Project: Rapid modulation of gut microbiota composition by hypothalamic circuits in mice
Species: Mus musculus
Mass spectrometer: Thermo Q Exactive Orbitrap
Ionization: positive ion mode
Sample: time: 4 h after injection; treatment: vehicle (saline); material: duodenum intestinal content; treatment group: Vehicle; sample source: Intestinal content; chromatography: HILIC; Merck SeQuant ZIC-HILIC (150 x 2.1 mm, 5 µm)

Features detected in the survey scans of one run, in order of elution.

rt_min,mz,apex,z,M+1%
3.60,180.138,6.1e5,1,11
3.60,60.045,3.5e5,-,-
3.60,367.238,1.3e5,-,-
3.60,256.300,9.4e4,-,-
3.60,588.298,5.2e4,-,-
3.60,359.192,3.6e4,-,-
3.65,228.232,1.1e6,-,-
3.65,84.057,6.4e5,-,-
3.65,353.083,4.2e5,-,-
3.65,140.071,2.6e5,-,-
3.65,343.197,2.4e5,-,-
3.65,454.265,1.8e5,1,25
3.65,358.331,1.6e5,-,-
3.65,262.193,1.5e5,-,-
3.65,486.292,9.5e4,-,-
3.65,759.435,7.2e4,-,-
3.65,106.052,6.7e4,-,-
3.65,193.170,6.0e4,-,-
3.65,504.207,4.1e4,-,-
3.71,414.372,1.6e6,1,28
3.71,428.388,1.5e6,1,34
3.71,647.339,4.8e5,1,37
3.71,115.050,4.4e5,-,-
3.71,257.113,2.6e5,-,-
3.71,131.016,2.1e5,-,-
3.71,149.042,1.4e5,-,-
3.71,331.161,1.3e5,-,-
3.71,517.347,1.1e5,-,-
3.71,470.297,9.3e4,-,-
3.71,151.046,8.4e4,-,-
3.71,302.171,8.2e4,-,-
3.71,240.196,7.0e4,-,-
3.71,717.524,4.4e4,-,-
3.71,206.154,4.3e4,-,-
3.71,165.102,3.5e4,-,-
3.71,348.187,3.4e4,-,-
3.76,90.091,1.5e6,-,-
3.76,464.282,8.0e5,1,31
3.76,234.079,6.4e5,-,-
3.76,306.111,4.5e5,1,9
3.76,426.372,4.1e5,1,32
3.76,690.506,4.1e5,1,46
3.76,154.123,3.5e5,-,-
3.76,60.045,3.4e5,-,-
3.76,718.537,3.0e5,1,42
3.76,98.060,2.9e5,-,-
3.76,125.096,2.5e5,-,-
3.76,194.117,2.2e5,-,-
3.76,483.297,2.2e5,-,-
3.76,412.357,1.5e5,1,35
3.76,424.356,1.4e5,-,-
3.76,442.367,1.4e5,-,-
3.76,387.223,1.3e5,-,-
3.76,144.175,1.2e5,-,-
3.76,251.106,1.2e5,-,-
3.76,154.061,7.8e4,-,-
3.76,659.481,7.1e4,2,94
3.76,149.040,5.2e4,-,-
3.76,514.322,4.8e4,-,-
3.76,110.060,4.6e4,-,-
3.76,227.154,4.4e4,-,-
3.76,68.050,4.1e4,-,-
3.76,180.102,3.9e4,-,-
3.76,427.255,3.3e4,-,-
3.82,446.224,4.8e5,1,22
3.82,498.325,2.1e5,1,24
3.82,286.176,1.9e5,-,-
3.82,463.252,1.2e5,-,-
3.82,428.352,1.1e5,-,-
3.82,316.186,9.2e4,-,-
3.82,512.267,8.9e4,-,-
3.82,419.225,6.1e4,-,-
3.82,196.133,5.6e4,-,-
3.82,503.301,4.2e4,-,-
3.82,475.239,3.6e4,-,-
3.82,201.123,3.6e4,-,-
3.87,182.190,1.4e6,-,-
3.87,131.162,6.1e5,-,-
3.87,416.388,4.2e5,1,36
3.87,402.198,1.7e5,1,39
3.87,233.184,1.5e5,-,-
3.93,326.207,1.4e5,-,-
3.93,172.206,8.7e4,-,-
3.93,196.108,8.1e4,-,-
3.93,284.112,7.8e4,-,-
3.93,442.229,7.1e4,-,-
3.93,389.185,6.9e4,-,-
3.93,179.154,6.5e4,-,-
3.93,183.076,6.5e4,-,-
3.93,442.265,6.2e4,-,-
3.93,517.263,6.1e4,-,-
3.93,205.170,4.6e4,-,-
3.93,244.118,4.5e4,-,-
3.93,440.250,4.3e4,-,-
3.93,187.123,3.7e4,-,-
3.98,482.293,6.9e5,-,-
3.98,155.154,2.7e5,-,-
3.98,372.347,2.6e5,1,21
3.98,220.100,1.2e5,-,-
3.98,414.234,8.6e4,-,-
3.98,403.164,7.3e4,-,-
3.98,211.107,6.7e4,-,-
3.98,587.339,6.3e4,-,-
3.98,472.276,6.2e4,-,-
3.98,176.143,5.8e4,-,-
3.98,236.201,4.9e4,-,-
3.98,349.248,4.2e4,-,-
4.04,226.122,1.3e6,-,-
4.04,580.243,2.9e5,1,32
4.04,545.293,1.3e5,-,-
4.04,517.362,1.2e5,-,-
4.04,218.165,1.0e5,-,-
4.04,384.186,9.1e4,-,-
4.04,562.319,7.1e4,-,-
4.04,83.068,4.7e4,-,-
4.04,500.333,4.2e4,-,-
4.09,122.096,9.6e5,1,9
4.09,173.132,7.0e5,-,-
4.09,84.057,5.6e5,-,-
4.09,222.185,3.1e5,1,15
4.09,196.112,2.9e5,-,-
4.09,186.221,2.4e5,-,-
4.09,165.139,9.4e4,-,-
4.09,526.264,5.4e4,-,-
4.09,129.331,4.9e4,-,-
4.09,534.357,4.6e4,-,-
4.15,180.138,3.0e5,-,-
4.15,227.139,1.5e5,-,-
4.15,165.127,8.6e4,-,-
4.15,191.154,8.3e4,-,-
4.15,184.112,7.4e4,-,-
4.15,346.322,6.9e4,-,-
4.15,601.319,5.5e4,-,-
4.15,329.181,4.1e4,-,-
4.15,272.258,3.8e4,-,-
4.15,252.149,3.6e4,-,-
4.20,188.201,6.7e5,-,-
4.20,240.196,1.6e5,-,-
4.20,162.128,1.5e5,-,-
4.20,194.154,1.1e5,-,-
4.20,208.170,9.3e4,-,-
4.20,274.274,8.4e4,-,-
4.20,387.187,7.4e4,-,-
4.20,204.149,6.8e4,-,-
4.20,359.192,3.8e4,-,-
4.26,444.383,7.6e5,1,28
4.26,312.191,4.1e5,1,16
4.26,414.336,2.4e5,-,-
4.26,442.368,2.0e5,1,35
4.26,247.129,1.5e5,-,-
4.26,229.118,1.3e5,-,-
4.26,375.187,1.2e5,-,-
4.26,496.326,1.2e5,-,-
4.26,513.353,7.7e4,-,-
4.26,215.139,5.7e4,-,-
4.26,239.139,4.8e4,-,-
4.31,514.283,2.7e5,-,-
4.31,158.100,1.7e5,-,-
4.31,284.294,1.6e5,-,-
4.31,320.160,1.3e5,-,-
4.31,332.298,8.1e4,-,-
4.31,261.108,6.2e4,-,-
4.31,440.352,5.6e4,-,-
4.31,661.318,5.4e4,-,-
4.36,137.045,1.5e6,-,-
4.36,67.042,2.7e5,1,8
4.36,430.368,2.6e5,1,22
4.36,196.169,2.3e5,1,17
4.36,781.379,2.2e5,1,42
4.36,219.097,1.0e5,-,-
4.36,531.342,6.3e4,-,-
4.36,601.354,3.6e4,-,-
4.42,144.982,1.7e6,-,-
4.42,138.128,1.1e6,1,9
4.42,160.169,1.0e6,-,-
4.42,102.066,5.8e5,-,-
4.42,534.309,5.8e5,-,-
4.42,496.272,3.6e5,1,27
4.42,174.102,3.5e5,1,11
4.42,767.400,2.8e5,1,43
4.42,269.101,2.7e5,-,-
4.42,150.128,2.5e5,-,-
4.42,372.347,2.4e5,-,-
4.42,516.318,2.0e5,-,-
4.42,166.183,1.1e5,-,-
4.42,173.107,1.1e5,-,-
4.42,324.289,7.8e4,-,-
4.42,478.261,5.9e4,-,-
4.42,67.025,5.6e4,-,-
4.47,102.091,7.1e5,-,-
4.47,60.045,4.3e5,-,-
4.47,155.107,4.2e5,-,-
4.47,446.399,3.9e5,1,37
4.47,498.288,3.3e5,1,32
4.47,342.300,2.8e5,1,33
4.47,513.300,2.4e5,-,-
4.47,312.130,1.2e5,-,-
4.47,92.002,1.0e5,-,-
4.47,115.123,7.1e4,-,-
4.47,169.076,7.1e4,-,-
4.47,166.072,6.0e4,-,-
4.47,416.352,6.0e4,-,-
4.47,92.037,5.5e4,-,-
4.47,195.149,5.1e4,-,-
4.53,178.072,1.2e6,-,-
4.53,636.342,9.8e5,1,41
4.53,137.038,7.8e5,-,-
4.53,650.321,7.1e5,1,39
4.53,84.057,5.8e5,-,-
4.53,272.160,5.2e5,1,13
4.53,190.134,4.0e5,-,-
4.53,404.142,3.8e5,-,-
4.53,137.036,3.3e5,-,-
4.53,373.208,2.6e5,1,19
4.53,634.326,2.5e5,-,-
4.53,361.171,2.2e5,-,-
4.53,290.134,1.8e5,-,-
4.53,66.034,1.7e5,-,-
4.53,357.213,1.6e5,-,-
4.53,573.356,9.6e4,-,-
4.53,347.134,9.4e4,-,-
4.53,293.185,9.3e4,-,-
4.53,272.196,8.3e4,-,-
4.53,718.395,7.9e4,-,-
4.53,345.176,6.7e4,-,-
4.53,197.092,6.1e4,-,-
4.53,502.267,5.3e4,-,-
4.53,244.129,5.1e4,-,-
4.53,120.102,4.9e4,-,-
4.53,169.097,4.9e4,-,-
4.53,115.063,4.5e4,-,-
4.53,203.139,4.2e4,-,-
4.53,140.082,4.2e4,-,-
4.53,282.119,4.2e4,-,-
4.53,184.133,4.2e4,-,-
4.53,575.502,3.9e4,-,-
4.53,583.344,3.3e4,-,-
4.58,151.061,1.5e6,-,-
4.58,130.159,1.5e6,-,-
4.58,182.154,7.0e5,1,10
4.58,88.039,6.8e5,-,-
4.58,652.337,5.7e5,1,35
4.58,154.072,5.2e5,-,-
4.58,183.091,4.9e5,1,12
4.58,72.081,4.6e5,-,-
4.58,79.029,4.3e5,-,-
4.58,480.353,3.8e5,-,-
4.58,764.543,3.8e5,1,55
4.58,67.042,3.8e5,-,-
4.58,885.570,3.7e5,1,38
4.58,274.081,3.5e5,-,-
4.58,119.035,2.6e5,-,-
4.58,110.035,2.5e5,-,-
4.58,671.219,2.4e5,-,-
4.58,159.028,2.4e5,-,-
4.58,792.576,2.3e5,1,41
4.58,883.555,1.8e5,-,-
4.58,84.044,1.4e5,-,-
4.58,300.289,1.4e5,-,-
4.58,401.239,1.3e5,-,-
4.58,794.589,1.2e5,-,-
4.58,131.090,1.2e5,-,-
4.58,200.107,1.2e5,-,-
4.58,160.062,9.6e4,-,-
4.58,144.175,7.5e4,-,-
4.58,117.074,6.2e4,-,-
4.58,119.033,5.4e4,-,-
4.58,126.066,5.2e4,-,-
4.58,97.076,5.0e4,-,-
4.58,71.060,4.6e4,-,-
4.58,153.066,4.4e4,-,-
4.58,748.526,4.1e4,-,-
4.63,137.003,3.5e5,-,-
4.63,552.207,2.8e5,1,34
4.63,494.347,1.5e5,-,-
4.63,100.112,8.2e4,-,-
4.63,149.042,3.6e4,-,-
4.63,81.026,3.3e4,-,-
4.69,766.559,1.0e6,1,46
4.69,160.133,4.3e5,-,-
4.69,387.223,2.7e5,1,21
4.69,330.300,9.7e4,-,-
4.69,577.518,8.2e4,-,-
4.69,432.208,7.6e4,-,-
4.69,613.337,7.3e4,-,-
4.69,582.217,5.8e4,-,-
4.69,488.271,5.2e4,-,-
4.69,518.281,5.2e4,-,-
4.69,155.081,4.7e4,-,-
4.69,749.531,4.5e4,-,-
4.69,414.234,4.3e4,-,-
4.69,140.107,4.3e4,-,-
4.69,258.206,3.7e4,-,-
4.69,229.154,3.7e4,-,-
4.69,388.305,3.3e4,-,-
4.74,151.061,1.3e6,-,-
4.74,74.096,9.9e5,-,-
4.74,116.071,9.0e5,-,-
4.74,60.081,2.0e5,-,-
4.74,150.077,2.0e5,-,-
4.74,81.047,1.5e5,-,-
4.74,144.065,1.2e5,-,-
4.74,141.113,1.2e5,-,-
4.74,267.097,1.0e5,-,-
4.74,513.267,8.0e4,-,-
4.74,123.085,7.5e4,-,-
4.74,82.053,7.5e4,-,-
4.74,276.101,7.3e4,-,-
4.74,130.061,7.3e4,-,-
4.74,566.227,7.2e4,-,-
4.74,795.593,6.1e4,-,-
4.74,331.095,5.9e4,-,-
4.74,148.037,5.9e4,-,-
4.74,111.055,5.6e4,-,-
4.74,238.134,5.2e4,-,-
4.74,360.165,5.1e4,-,-
4.74,168.123,5.0e4,-,-
4.74,125.107,3.9e4,-,-
4.74,89.071,3.5e4,-,-
4.80,130.050,1.3e6,1,5
4.80,100.076,1.3e6,-,-
4.80,118.086,9.1e5,-,-
4.80,88.076,3.6e5,-,-
4.80,172.060,3.4e5,-,-
4.80,259.201,2.9e5,1,16
4.80,340.125,2.5e5,-,-
4.80,171.076,2.0e5,-,-
4.80,229.170,1.6e5,-,-
4.80,369.213,1.5e5,-,-
4.80,79.990,1.2e5,-,-
4.80,124.076,9.2e4,-,-
4.80,147.076,8.6e4,-,-
4.80,143.081,7.6e4,-,-
4.80,182.081,7.4e4,-,-
4.80,252.086,7.4e4,-,-
4.80,343.197,5.9e4,-,-
4.80,186.076,5.4e4,-,-
4.80,372.285,5.2e4,-,-
4.80,474.255,5.0e4,-,-
4.80,302.171,4.6e4,-,-
4.80,526.265,4.6e4,-,-
4.80,199.144,4.6e4,-,-
4.80,222.149,4.2e4,-,-
4.80,145.108,4.2e4,-,-
4.85,310.164,9.3e5,1,17
4.85,168.065,2.6e5,-,-
4.85,358.331,2.3e5,1,27
4.85,390.321,1.7e5,1,23
4.85,503.246,1.3e5,1,27
4.85,334.160,1.3e5,-,-
4.85,520.272,1.1e5,-,-
4.85,176.164,9.3e4,-,-
4.85,273.123,8.1e4,-,-
4.85,150.055,7.6e4,-,-
4.85,676.365,7.4e4,-,-
4.85,478.425,5.8e4,-,-
4.85,587.340,5.6e4,-,-
4.85,428.250,5.5e4,-,-
4.85,661.319,4.9e4,-,-
4.85,189.102,4.2e4,-,-
4.85,122.084,4.1e4,-,-
4.85,419.213,4.0e4,-,-
4.91,180.102,1.6e6,1,9
4.91,247.129,1.2e6,1,11
4.91,229.118,8.7e5,1,10
4.91,220.100,3.8e5,-,-
4.91,120.081,2.7e5,-,-
4.91,498.324,2.3e5,1,33
4.91,432.383,1.8e5,-,-
4.91,371.228,1.2e5,-,-
4.91,430.229,1.1e5,-,-
4.91,136.112,1.0e5,-,-
4.91,543.314,9.8e4,-,-
4.91,174.185,8.9e4,-,-
4.91,291.101,7.3e4,-,-
4.91,742.537,6.3e4,1,41
4.91,184.060,4.7e4,-,-
4.91,149.042,4.5e4,-,-
4.91,409.244,4.2e4,-,-
4.91,122.027,3.7e4,-,-
4.96,206.084,6.2e5,1,10
4.96,512.467,3.4e5,-,-
4.96,156.138,1.9e5,-,-
4.96,274.139,9.6e4,-,-
4.96,740.521,9.3e4,-,-
4.96,450.394,8.9e4,-,-
4.96,405.197,5.5e4,-,-
4.96,470.260,4.9e4,-,-
5.02,194.154,1.6e6,1,12
5.02,484.436,7.8e5,-,-
5.02,214.180,4.8e5,1,12
5.02,208.064,1.8e5,-,-
5.02,203.178,1.6e5,-,-
5.02,205.097,1.1e5,-,-
5.02,300.326,9.5e4,-,-
5.02,103.955,8.7e4,-,-
5.02,306.279,7.3e4,-,-
5.02,286.237,7.2e4,-,-
5.02,210.091,7.0e4,-,-
5.02,246.206,6.8e4,-,-
